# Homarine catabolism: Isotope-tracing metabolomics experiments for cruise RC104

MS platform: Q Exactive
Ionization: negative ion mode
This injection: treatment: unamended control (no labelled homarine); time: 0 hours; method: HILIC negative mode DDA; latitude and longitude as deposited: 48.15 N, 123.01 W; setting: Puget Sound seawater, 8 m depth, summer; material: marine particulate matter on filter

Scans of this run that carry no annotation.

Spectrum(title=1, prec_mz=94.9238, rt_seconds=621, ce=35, productMz=np.array([76.9687,94.9238]), rel=np.array([100,11]))

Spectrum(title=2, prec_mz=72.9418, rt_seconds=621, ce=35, productMz=np.array([51.7665,53.2852,54.7337,69.5425,69.6020,72.9418]), rel=np.array([4,5,6,5,8,100]))

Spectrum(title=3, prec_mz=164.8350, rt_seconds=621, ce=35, productMz=np.array([61.9871,68.9433,74.9695,75.0075,82.0396,93.0332,110.9247,121.0283,149.0087,164.8355]), rel=np.array([4,1,1,1,2,1,4,16,4,100]))

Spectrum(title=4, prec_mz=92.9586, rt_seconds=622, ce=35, productMz=np.array([65.0133,65.9973,79.0678,82.9586,92.9587]), rel=np.array([21,12,8,8,100]))

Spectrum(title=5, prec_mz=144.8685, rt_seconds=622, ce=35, productMz=np.array([72.9418,74.9389,79.0030,83.0489,101.0595,103.0497,118.0398,144.8686]), rel=np.array([2,1,1,2,3,1,4,100]))

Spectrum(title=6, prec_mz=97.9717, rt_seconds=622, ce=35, productMz=np.array([82.0127,82.0991,97.9704]), rel=np.array([75,62,100]))

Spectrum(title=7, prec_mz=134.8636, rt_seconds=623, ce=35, productMz=np.array([59.0125,72.9918,75.0075,89.0231,99.9246,134.8642]), rel=np.array([1,1,8,1,1,100]))

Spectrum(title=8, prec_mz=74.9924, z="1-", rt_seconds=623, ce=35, productMz=np.array([59.9660,74.9925]), rel=np.array([1,100]))

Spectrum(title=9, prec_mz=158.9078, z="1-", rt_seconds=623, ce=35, productMz=np.array([61.9871,63.9913]), rel=np.array([100,3]))

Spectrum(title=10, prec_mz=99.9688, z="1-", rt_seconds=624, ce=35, productMz=np.array([53.7745,58.0287,58.3748,60.5559,63.6326,66.3065,66.3274,75.4757,78.3203,80.5277]), rel=np.array([32,100,28,30,31,33,33,31,33,28]))

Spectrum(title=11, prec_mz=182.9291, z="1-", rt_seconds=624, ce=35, productMz=np.array([61.9871,182.9293]), rel=np.array([100,45]))

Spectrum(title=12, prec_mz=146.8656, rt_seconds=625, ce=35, productMz=np.array([59.0456,65.0132,82.0399,92.0238,105.0444,119.0238,146.8657]), rel=np.array([1,1,1,1,1,1,100]))

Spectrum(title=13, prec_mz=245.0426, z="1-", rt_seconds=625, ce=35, productMz=np.array([78.9578,96.9684,128.8909,132.8853,152.9948,171.0055,186.8816,245.0429]), rel=np.array([56,4,4,3,88,36,2,100]))

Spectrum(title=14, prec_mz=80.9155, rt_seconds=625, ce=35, productMz=np.array([65.0132,80.9156]), rel=np.array([1,100]))

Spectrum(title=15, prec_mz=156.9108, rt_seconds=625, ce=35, productMz=np.array([61.9871,93.0526,113.0196,130.0399,156.9109]), rel=np.array([100,7,5,4,40]))

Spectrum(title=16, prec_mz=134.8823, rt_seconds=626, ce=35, productMz=np.array([72.9918,75.0075,99.9246,134.8824]), rel=np.array([1,8,1,100]))

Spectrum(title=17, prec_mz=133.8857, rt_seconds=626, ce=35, productMz=np.array([65.0132,78.8966,87.9682,107.0238,126.9709,133.8860]), rel=np.array([1,1,1,1,1,100]))

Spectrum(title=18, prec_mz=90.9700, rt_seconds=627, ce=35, productMz=np.array([50.0023,59.9661,64.0181,67.0471,69.1013,72.0889,72.0912,74.9895,75.9610,90.9701]), rel=np.array([8,2,3,2,1,2,2,18,2,100]))

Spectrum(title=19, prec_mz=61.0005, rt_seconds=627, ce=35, productMz=np.array([60.9918]), rel=np.array([100]))

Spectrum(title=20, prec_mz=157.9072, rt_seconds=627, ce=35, productMz=np.array([61.9871,157.9072]), rel=np.array([100,72]))

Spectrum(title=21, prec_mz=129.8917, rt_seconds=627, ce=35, productMz=np.array([65.0132,129.8918]), rel=np.array([1,100]))

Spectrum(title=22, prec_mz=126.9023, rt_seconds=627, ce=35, productMz=np.array([68.9789,81.0446,126.9025]), rel=np.array([3,5,100]))

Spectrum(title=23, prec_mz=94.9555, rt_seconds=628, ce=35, productMz=np.array([76.9688]), rel=np.array([100]))

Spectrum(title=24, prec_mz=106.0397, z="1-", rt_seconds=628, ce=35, productMz=np.array([59.9953,64.0180,65.0133,79.0288,106.0398]), rel=np.array([2,11,16,1,100]))

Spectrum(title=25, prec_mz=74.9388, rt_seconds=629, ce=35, productMz=np.array([74.9389,74.9925]), rel=np.array([1,100]))

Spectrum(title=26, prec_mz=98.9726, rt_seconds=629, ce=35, productMz=np.array([53.6630,54.5590,57.4220,62.4599,71.6068,72.7334,72.8864,90.7839]), rel=np.array([95,76,95,85,100,73,87,90]))

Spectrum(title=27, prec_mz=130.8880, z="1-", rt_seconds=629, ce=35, productMz=np.array([130.8881,131.0350]), rel=np.array([100,1]))

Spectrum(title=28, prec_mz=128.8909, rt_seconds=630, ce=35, productMz=np.array([128.8909]), rel=np.array([100]))

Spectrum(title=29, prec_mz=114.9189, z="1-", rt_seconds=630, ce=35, productMz=np.array([71.0127,71.0490,114.9191]), rel=np.array([2,4,100]))

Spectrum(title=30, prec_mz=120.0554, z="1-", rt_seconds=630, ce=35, productMz=np.array([61.9871,64.0679,65.0132,79.0288,110.9449,120.0555]), rel=np.array([29,5,5,7,4,100]))

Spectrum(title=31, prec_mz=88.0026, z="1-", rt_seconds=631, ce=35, productMz=np.array([52.0655,58.0667,68.0788,78.9633,88.0028]), rel=np.array([13,14,11,12,100]))

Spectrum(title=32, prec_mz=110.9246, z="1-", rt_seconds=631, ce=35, productMz=np.array([51.9204,79.0321,80.9383,110.9248]), rel=np.array([1,1,1,100]))

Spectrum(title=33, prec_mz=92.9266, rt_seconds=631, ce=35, productMz=np.array([51.0198,65.0132,73.0103,81.1016,92.9267]), rel=np.array([1,2,3,2,100]))

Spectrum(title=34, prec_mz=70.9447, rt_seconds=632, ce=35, productMz=np.array([66.8768,70.9448]), rel=np.array([5,100]))

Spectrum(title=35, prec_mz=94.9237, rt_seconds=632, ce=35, productMz=np.array([76.9688,94.9238]), rel=np.array([100,8]))

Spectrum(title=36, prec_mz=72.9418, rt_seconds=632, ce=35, productMz=np.array([50.4847,55.0794,55.8231,58.6207,64.7181,72.9419]), rel=np.array([4,4,4,4,4,100]))

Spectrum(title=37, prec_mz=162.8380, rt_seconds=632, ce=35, productMz=np.array([118.9911,119.0490,121.0508,135.0438,162.8381]), rel=np.array([1,1,2,1,100]))

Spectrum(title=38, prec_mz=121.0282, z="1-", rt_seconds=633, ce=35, productMz=np.array([64.0806,65.9972,66.9091,72.8850,92.9584,93.0333,94.0287,121.0283]), rel=np.array([19,29,16,19,32,49,19,100]))

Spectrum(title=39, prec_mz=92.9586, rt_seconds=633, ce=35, productMz=np.array([55.0014,56.9502,75.0075,76.0091,92.9586]), rel=np.array([5,6,6,6,100]))

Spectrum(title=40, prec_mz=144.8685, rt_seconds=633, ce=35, productMz=np.array([69.9373,72.9418,74.9389,83.0489,101.0594,118.0398,134.8245,144.8686]), rel=np.array([1,1,1,1,2,4,1,100]))
